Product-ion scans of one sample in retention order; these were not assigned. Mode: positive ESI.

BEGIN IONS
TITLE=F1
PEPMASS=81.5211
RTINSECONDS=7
56.9655 100
59.0308 4
64.9078 4
79.0548 18
END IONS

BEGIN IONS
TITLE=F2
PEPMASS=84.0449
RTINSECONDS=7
56.0502 21
84.0449 100
END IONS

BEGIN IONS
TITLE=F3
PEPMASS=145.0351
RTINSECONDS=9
60.9871 11
71.0497 4
75.0266 12
78.9976 15
84.9603 6
93.0371 23
97.0080 32
99.0445 12
121.9663 8
122.0195 100
END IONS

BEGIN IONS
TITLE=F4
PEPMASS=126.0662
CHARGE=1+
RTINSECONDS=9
56.9655 17
84.9602 100
102.9706 11
END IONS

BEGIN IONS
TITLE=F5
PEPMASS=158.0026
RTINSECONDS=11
54.9475 19
60.9871 4
70.9424 22
78.9976 29
88.9528 9
97.0080 100
106.9922 21
111.9686 41
125.0027 77
129.9790 16
END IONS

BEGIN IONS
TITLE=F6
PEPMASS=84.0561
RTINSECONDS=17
56.0502 34
84.0561 100
END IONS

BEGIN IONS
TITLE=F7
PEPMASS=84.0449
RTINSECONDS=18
56.0502 18
84.0449 100
END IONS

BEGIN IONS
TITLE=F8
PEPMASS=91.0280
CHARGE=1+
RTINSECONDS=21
56.9654 100
65.0393 12
68.0122 8
72.9377 28
END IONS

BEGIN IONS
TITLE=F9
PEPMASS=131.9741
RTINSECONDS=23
60.9871 15
61.0113 34
68.0501 5
72.9377 6
78.9976 19
80.9932 8
90.9037 6
97.0080 36
99.0036 71
122.0193 100
END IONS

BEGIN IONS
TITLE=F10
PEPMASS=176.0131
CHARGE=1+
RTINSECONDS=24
60.9870 6
78.9976 28
81.0010 8
88.9530 5
97.0080 100
106.9922 31
125.0027 96
158.0028 24
176.0134 12
END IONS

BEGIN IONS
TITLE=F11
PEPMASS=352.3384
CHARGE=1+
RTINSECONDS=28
59.0318 38
61.0111 29
73.0473 20
75.0266 45
77.0423 91
79.0215 30
91.0578 70
93.0371 100
95.0163 14
105.0732 18
END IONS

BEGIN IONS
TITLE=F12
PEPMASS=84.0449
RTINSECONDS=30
56.0501 20
84.0449 100
END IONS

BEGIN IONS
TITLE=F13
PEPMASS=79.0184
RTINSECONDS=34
56.9654 100
58.5052 10
67.5105 22
END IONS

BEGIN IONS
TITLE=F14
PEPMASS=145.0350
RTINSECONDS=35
60.9871 12
62.9296 6
75.0267 13
78.9976 16
84.9602 5
93.0370 24
97.0080 39
99.0444 13
121.9663 9
122.0194 100
END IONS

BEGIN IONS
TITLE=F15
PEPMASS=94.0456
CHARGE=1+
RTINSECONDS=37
62.0245 22
71.0297 100
80.0349 4
END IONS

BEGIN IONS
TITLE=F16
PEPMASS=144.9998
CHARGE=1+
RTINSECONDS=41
60.9871 11
62.9297 7
75.0267 13
78.9976 16
84.9602 6
93.0371 26
97.0080 36
99.0444 13
121.9663 6
122.0194 100
END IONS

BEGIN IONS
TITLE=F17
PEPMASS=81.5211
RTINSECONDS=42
53.0394 5
56.9655 100
79.0548 16
END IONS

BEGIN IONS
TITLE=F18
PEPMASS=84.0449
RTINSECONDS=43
56.0502 21
84.0450 100
END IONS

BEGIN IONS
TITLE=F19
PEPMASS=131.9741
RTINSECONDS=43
60.9871 14
61.0113 39
68.0501 6
72.9377 5
78.9976 19
80.9932 6
90.9036 8
97.0080 41
99.0037 79
122.0194 100
END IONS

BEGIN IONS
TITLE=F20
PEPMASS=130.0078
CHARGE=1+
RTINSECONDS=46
60.9871 12
78.9976 23
84.0449 5
88.9531 10
97.0080 100
107.0011 5
120.0238 15
END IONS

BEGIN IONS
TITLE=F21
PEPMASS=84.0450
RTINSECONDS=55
56.0502 22
84.0450 100
END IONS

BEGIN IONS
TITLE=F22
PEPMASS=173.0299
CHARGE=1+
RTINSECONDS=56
55.9351 9
78.9976 9
90.9037 40
97.0080 16
99.0037 57
122.0194 100
131.9300 9
132.0037 17
149.9404 23
150.0142 91
END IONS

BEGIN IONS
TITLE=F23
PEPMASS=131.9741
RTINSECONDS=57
60.9871 11
61.0113 30
68.0501 6
78.9975 15
80.9932 6
90.9037 5
97.0080 37
99.0036 66
122.0194 100
END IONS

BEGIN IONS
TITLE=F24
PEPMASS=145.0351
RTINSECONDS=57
60.9872 12
62.9297 6
75.0267 11
78.9976 17
84.9603 4
93.0371 21
97.0080 39
99.0445 8
121.9664 8
122.0195 100
END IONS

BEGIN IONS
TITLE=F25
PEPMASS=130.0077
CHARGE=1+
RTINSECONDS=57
60.9871 9
78.9976 19
84.0449 4
88.9530 7
97.0080 100
107.0010 4
120.0238 15
END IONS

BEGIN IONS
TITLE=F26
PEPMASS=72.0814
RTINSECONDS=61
55.0185 4
55.0549 33
57.0580 11
72.0814 100
END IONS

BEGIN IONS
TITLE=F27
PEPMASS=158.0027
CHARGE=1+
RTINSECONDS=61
54.9475 14
70.0657 4
70.9424 16
78.9976 27
88.9528 9
97.0080 100
106.9922 27
111.9686 36
125.0027 85
129.9790 15
END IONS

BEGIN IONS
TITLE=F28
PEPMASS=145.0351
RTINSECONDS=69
60.9871 11
62.9297 5
75.0267 9
78.9976 16
93.0371 19
97.0080 32
99.0445 8
121.9663 7
122.0194 100
END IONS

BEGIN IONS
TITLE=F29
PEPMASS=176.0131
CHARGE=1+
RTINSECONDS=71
60.9871 5
62.9905 4
78.9976 37
81.0010 8
97.0080 95
106.9923 38
125.0027 100
158.0028 23
176.0134 15
END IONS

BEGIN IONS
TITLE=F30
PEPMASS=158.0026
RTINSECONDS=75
54.9476 14
60.9871 5
70.9424 17
78.9976 29
88.9528 8
97.0081 100
106.9923 25
111.9687 35
125.0027 75
129.9790 14
END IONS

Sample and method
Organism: Arabidopsis thaliana
Instrument: Q Exactive
Sample: setting: ambient light; material: leaves; treatment: wounding; time: 3 h after wounding; extract: methanol-water (1:1); method: C18 reverse phase, positive ESI, Q Exactive; genotype: sulfotransferase 2a mutant
Data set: Athaliana WT mutant 0-6h positive mode
